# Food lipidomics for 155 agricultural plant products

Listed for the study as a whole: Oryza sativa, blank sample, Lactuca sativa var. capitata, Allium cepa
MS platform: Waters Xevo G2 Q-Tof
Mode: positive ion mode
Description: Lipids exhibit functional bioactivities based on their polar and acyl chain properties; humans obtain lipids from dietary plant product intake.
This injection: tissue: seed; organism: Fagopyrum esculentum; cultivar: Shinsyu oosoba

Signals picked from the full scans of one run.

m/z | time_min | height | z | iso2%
127.076 | 0.97 | 7.3e2 | - | -
209.118 | 0.98 | 1.2e3 | - | -
209.112 | 0.98 | 1.3e3 | - | -
205.088 | 0.98 | 1.3e3 | - | -
201.114 | 0.98 | 1.2e3 | - | -
181.124 | 0.98 | 8.5e2 | - | -
285.171 | 0.98 | 7.0e2 | - | -
301.210 | 0.98 | 6.6e2 | - | -
241.177 | 0.98 | 6.1e2 | - | -
171.104 | 0.99 | 1.1e3 | - | -
197.114 | 0.99 | 8.6e2 | - | -
315.249 | 0.99 | 7.8e2 | - | -
285.178 | 0.99 | 7.3e2 | - | -
257.208 | 0.99 | 7.2e2 | - | -
197.157 | 0.99 | 7.0e2 | - | -
297.241 | 1.00 | 1.1e3 | - | -
195.135 | 1.00 | 1.1e3 | - | -
232.158 | 1.00 | 1.0e3 | - | -
211.095 | 1.00 | 8.5e2 | - | -
295.220 | 1.00 | 8.0e2 | - | -
304.175 | 1.00 | 6.3e2 | - | -
267.160 | 1.00 | 8.7e2 | - | -
255.122 | 1.00 | 9.8e2 | - | -
221.120 | 1.00 | 8.3e2 | - | -
271.157 | 1.00 | 8.3e2 | - | -
269.138 | 1.00 | 8.2e2 | - | -
337.234 | 1.00 | 8.0e2 | - | -
139.050 | 1.01 | 1.2e3 | - | -
318.191 | 1.01 | 6.8e2 | - | -
256.153 | 1.01 | 6.2e2 | - | -
311.291 | 1.01 | 6.1e2 | - | -
129.104 | 1.02 | 8.8e2 | - | -
237.149 | 1.02 | 8.1e2 | - | -
229.108 | 1.02 | 6.8e2 | - | -
298.241 | 1.02 | 6.0e2 | - | -
228.198 | 1.03 | 1.8e3 | - | -
241.144 | 1.03 | 1.1e3 | - | -
199.100 | 1.03 | 8.6e2 | - | -
315.264 | 1.03 | 7.0e2 | - | -
229.146 | 1.03 | 1.5e3 | - | -
